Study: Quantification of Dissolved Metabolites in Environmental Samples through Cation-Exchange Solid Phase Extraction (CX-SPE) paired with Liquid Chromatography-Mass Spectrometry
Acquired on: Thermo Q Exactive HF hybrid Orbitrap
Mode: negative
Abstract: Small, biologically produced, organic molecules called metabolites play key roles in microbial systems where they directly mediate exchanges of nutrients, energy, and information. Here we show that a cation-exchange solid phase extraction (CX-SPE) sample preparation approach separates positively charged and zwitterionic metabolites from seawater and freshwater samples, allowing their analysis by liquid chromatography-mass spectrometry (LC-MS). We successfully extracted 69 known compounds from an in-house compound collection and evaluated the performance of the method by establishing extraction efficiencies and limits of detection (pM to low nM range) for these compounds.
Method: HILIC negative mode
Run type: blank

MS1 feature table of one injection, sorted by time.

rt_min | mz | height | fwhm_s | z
0.29 | 149.054 | 7.0e4 | 16 | -
0.29 | 172.051 | 6.1e4 | 16 | -
0.29 | 122.024 | 5.9e4 | 38 | -
0.29 | 144.975 | 5.3e4 | 77 | -
0.29 | 199.098 | 5.2e4 | 83 | -
0.29 | 166.014 | 4.7e4 | 13 | -
0.31 | 212.132 | 1.3e5 | 20 | -
0.31 | 102.055 | 1.1e5 | 37 | -
0.31 | 188.939 | 8.7e4 | 36 | -
0.31 | 61.036 | 7.0e4 | 68 | -
0.32 | 175.098 | 4.9e4 | 14 | -
0.32 | 113.023 | 3.9e4 | 12 | -
0.34 | 117.091 | 1.2e5 | 62 | -
0.34 | 255.100 | 1.1e5 | 16 | -
0.34 | 149.082 | 1.0e5 | 21 | -
0.34 | 115.039 | 8.0e4 | 75 | -
0.34 | 328.156 | 6.4e4 | 9 | -
0.34 | 162.030 | 5.2e4 | 17 | -
0.34 | 123.030 | 4.6e4 | 10 | -
0.34 | 112.051 | 4.4e4 | 32 | -
0.34 | 170.082 | 3.7e4 | 5 | -
0.36 | 184.109 | 7.0e4 | 83 | -
0.36 | 257.116 | 6.8e4 | 22 | -
0.36 | 231.100 | 5.9e4 | 12 | -
0.37 | 200.094 | 2.5e5 | 14 | -
0.37 | 185.083 | 2.5e5 | 11 | -
0.37 | 100.039 | 2.4e5 | 77 | -
0.37 | 225.089 | 2.3e5 | 11 | -
0.37 | 148.062 | 1.6e5 | 15 | -
0.37 | 239.105 | 1.4e5 | 14 | -
0.37 | 164.082 | 1.4e5 | 15 | -
0.37 | 164.046 | 1.4e5 | 12 | -
0.37 | 61.115 | 1.4e5 | 11 | -
0.37 | 94.040 | 1.3e5 | 11 | -
0.37 | 243.100 | 1.3e5 | 15 | -
0.37 | 188.057 | 1.2e5 | 14 | -
0.37 | 227.105 | 1.1e5 | 9 | -
0.37 | 147.030 | 1.0e5 | 13 | -
0.37 | 95.060 | 9.7e4 | 20 | -
0.37 | 251.105 | 9.1e4 | 14 | -
0.37 | 178.062 | 8.8e4 | 7 | -
0.37 | 223.073 | 7.7e4 | 20 | -
0.37 | 96.044 | 6.8e4 | 15 | -
0.37 | 119.048 | 5.7e4 | 12 | -
0.37 | 226.085 | 4.9e4 | 12 | -
0.37 | 420.170 | 4.8e4 | 62 | -
0.37 | 226.010 | 4.6e4 | 26 | -
0.37 | 282.111 | 4.4e4 | 6 | -
0.39 | 119.060 | 2.9e5 | 11 | -
0.39 | 187.062 | 2.9e5 | 11 | -
0.39 | 97.040 | 2.7e5 | 11 | -
0.39 | 67.029 | 2.6e5 | 7 | -
0.39 | 174.078 | 2.6e5 | 11 | -
0.39 | 210.078 | 2.5e5 | 10 | -
0.39 | 183.067 | 2.5e5 | 10 | -
0.39 | 133.040 | 2.4e5 | 11 | -
0.39 | 156.056 | 2.3e5 | 15 | -
0.39 | 173.046 | 2.2e5 | 15 | -
0.39 | 161.046 | 2.2e5 | 11 | -
0.39 | 160.051 | 2.2e5 | 11 | -
0.39 | 160.062 | 2.1e5 | 11 | -
0.39 | 119.024 | 2.1e5 | 6 | -
0.39 | 204.089 | 2.0e5 | 15 | -
0.39 | 158.046 | 1.9e5 | 7 | -
0.39 | 115.075 | 1.8e5 | 20 | -
0.39 | 174.067 | 1.8e5 | 16 | -
0.39 | 191.093 | 1.8e5 | 11 | -
0.39 | 196.063 | 1.7e5 | 15 | -
0.39 | 165.077 | 1.6e5 | 13 | -
0.39 | 94.029 | 1.6e5 | 18 | -
0.39 | 104.024 | 1.6e5 | 7 | -
0.39 | 115.029 | 1.5e5 | 15 | -
0.39 | 142.040 | 1.5e5 | 15 | -
0.39 | 237.090 | 1.4e5 | 5 | -
0.39 | 211.074 | 1.4e5 | 15 | -
0.39 | 113.035 | 1.4e5 | 30 | -
0.39 | 146.046 | 1.4e5 | 11 | -
0.39 | 176.082 | 1.3e5 | 13 | -
0.39 | 155.035 | 1.3e5 | 6 | -
0.39 | 201.089 | 1.3e5 | 18 | -
0.39 | 230.105 | 1.2e5 | 21 | -
0.39 | 169.052 | 1.2e5 | 14 | -
0.39 | 189.089 | 1.2e5 | 13 | -
0.39 | 137.046 | 1.2e5 | 14 | -
0.39 | 152.046 | 1.2e5 | 12 | -
0.39 | 176.057 | 1.2e5 | 8 | -
0.39 | 215.105 | 1.2e5 | 6 | -
0.39 | 179.057 | 1.1e5 | 6 | -
0.39 | 199.062 | 1.1e5 | 5 | -
0.39 | 200.057 | 1.1e5 | 11 | -
0.39 | 242.105 | 1.1e5 | 18 | -
0.39 | 178.073 | 1.1e5 | 10 | -
0.39 | 252.100 | 1.1e5 | 12 | -
0.39 | 139.050 | 1.1e5 | 15 | -
0.39 | 218.105 | 1.0e5 | 22 | -
0.39 | 241.084 | 1.0e5 | 7 | -
0.39 | 117.045 | 1.0e5 | 15 | -
0.39 | 123.901 | 1.0e5 | 32 | -
0.39 | 84.044 | 1.0e5 | 7 | -
0.39 | 182.047 | 9.8e4 | 6 | -
0.39 | 119.035 | 9.4e4 | 17 | -
0.39 | 150.030 | 9.1e4 | 15 | -
0.39 | 266.116 | 9.1e4 | 17 | -
0.39 | 170.046 | 9.0e4 | 15 | -
0.39 | 129.045 | 8.5e4 | 13 | -
0.39 | 215.094 | 8.2e4 | 19 | -
0.39 | 254.105 | 7.9e4 | 12 | -
0.39 | 264.101 | 7.7e4 | 12 | -
0.39 | 158.035 | 7.7e4 | 16 | -
0.39 | 126.030 | 7.6e4 | 8 | -
0.39 | 278.116 | 6.9e4 | 18 | -
0.39 | 180.077 | 6.5e4 | 21 | -
0.39 | 219.088 | 6.5e4 | 9 | -
0.39 | 68.024 | 4.2e4 | 8 | -
0.39 | 217.073 | 4.1e4 | 14 | -
0.39 | 185.154 | 4.0e4 | 9 | -
0.42 | 128.034 | 9.7e4 | 36 | -
0.42 | 146.024 | 8.8e4 | 85 | -
0.44 | 215.083 | 7.3e4 | 20 | -
0.45 | 272.019 | 1.6e5 | 85 | -
0.45 | 312.012 | 6.8e4 | 82 | -
0.45 | 128.009 | 4.6e4 | 15 | -
0.45 | 99.008 | 3.7e4 | 7 | -
0.47 | 241.218 | 5.3e4 | 32 | -
0.47 | 421.170 | 4.7e4 | 6 | -
0.49 | 227.266 | 6.8e4 | 6 | -
0.49 | 281.249 | 5.8e4 | 31 | -
0.49 | 265.158 | 5.0e4 | 17 | -
0.49 | 164.035 | 4.6e4 | 37 | -
0.50 | 134.046 | 3.6e4 | 9 | -
0.52 | 100.960 | 4.7e4 | 35 | -
0.52 | 127.039 | 3.8e4 | 18 | -
0.55 | 116.933 | 1.7e5 | 39 | -
0.55 | 167.053 | 1.5e5 | 6 | -
0.55 | 118.926 | 3.6e4 | 14 | -
0.57 | 61.115 | 1.2e5 | 8 | -
0.60 | 61.027 | 8.9e4 | 21 | -
0.60 | 297.153 | 8.4e4 | 41 | -
0.60 | 238.128 | 7.5e4 | 75 | -
0.60 | 285.271 | 5.0e4 | 17 | -
0.60 | 109.941 | 4.7e4 | 11 | -
0.60 | 166.014 | 4.5e4 | 10 | -
0.60 | 119.036 | 4.5e4 | 7 | -
0.60 | 151.039 | 3.8e4 | 7 | -
0.61 | 167.053 | 9.2e4 | 4 | -
0.61 | 212.016 | 8.4e4 | 8 | -
0.61 | 257.240 | 4.5e4 | 32 | -
0.61 | 343.995 | 4.0e4 | 9 | -
0.65 | 202.073 | 2.3e5 | 6 | -
0.65 | 225.089 | 1.9e5 | 7 | -
0.65 | 156.056 | 1.5e5 | 6 | -
0.65 | 201.078 | 1.5e5 | 7 | -
0.65 | 174.067 | 1.3e5 | 7 | -
0.65 | 241.085 | 7.6e4 | 4 | -
0.65 | 146.046 | 7.6e4 | 7 | -
0.65 | 131.043 | 6.8e4 | 8 | -
0.65 | 227.256 | 6.3e4 | 6 | -
0.65 | 214.109 | 5.7e4 | 8 | -
0.65 | 131.061 | 5.6e4 | 5 | -
0.65 | 251.105 | 5.6e4 | 10 | -
0.65 | 170.072 | 5.5e4 | 7 | -
0.65 | 164.065 | 5.4e4 | 9 | -
0.65 | 189.089 | 5.1e4 | 26 | -
0.65 | 229.084 | 4.9e4 | 7 | -
0.65 | 129.045 | 4.8e4 | 15 | -
0.65 | 83.043 | 4.7e4 | 21 | -
0.65 | 96.044 | 4.7e4 | 21 | -
0.65 | 160.070 | 4.6e4 | 8 | -
0.65 | 137.054 | 4.6e4 | 17 | -
0.65 | 148.070 | 4.5e4 | 7 | -
0.65 | 226.073 | 4.2e4 | 12 | -
0.65 | 269.249 | 4.0e4 | 9 | -
0.66 | 114.019 | 1.3e5 | 43 | -
0.66 | 146.054 | 5.3e4 | 7 | -
0.66 | 108.044 | 4.7e4 | 40 | -
0.66 | 135.019 | 4.2e4 | 9 | -
0.66 | 119.048 | 3.8e4 | 8 | -
0.66 | 182.047 | 3.7e4 | 5 | -
0.68 | 228.205 | 4.4e4 | 15 | -
0.69 | 339.905 | 4.8e4 | 59 | -
0.69 | 93.017 | 3.8e4 | 9 | -
0.73 | 61.115 | 1.1e5 | 9 | -
0.74 | 167.053 | 1.2e5 | 18 | -
0.74 | 183.004 | 4.3e4 | 7 | -
0.76 | 198.954 | 4.5e4 | 24 | -
0.77 | 202.073 | 1.5e5 | 10 | -
0.77 | 187.073 | 7.9e4 | 4 | -
0.77 | 223.074 | 6.1e4 | 5 | -
0.77 | 172.051 | 4.7e4 | 9 | -
0.77 | 93.028 | 4.3e4 | 24 | -
0.77 | 126.030 | 3.9e4 | 19 | -
0.77 | 187.081 | 3.7e4 | 6 | -
0.80 | 96.969 | 5.2e4 | 45 | -
0.80 | 227.244 | 4.7e4 | 8 | -
0.80 | 205.073 | 4.3e4 | 8 | -
0.82 | 61.115 | 1.2e5 | 14 | -
0.82 | 226.073 | 4.6e4 | 8 | -
0.82 | 240.101 | 3.8e4 | 5 | -
0.84 | 116.933 | 2.0e5 | 24 | -
0.84 | 200.094 | 1.6e5 | 10 | -
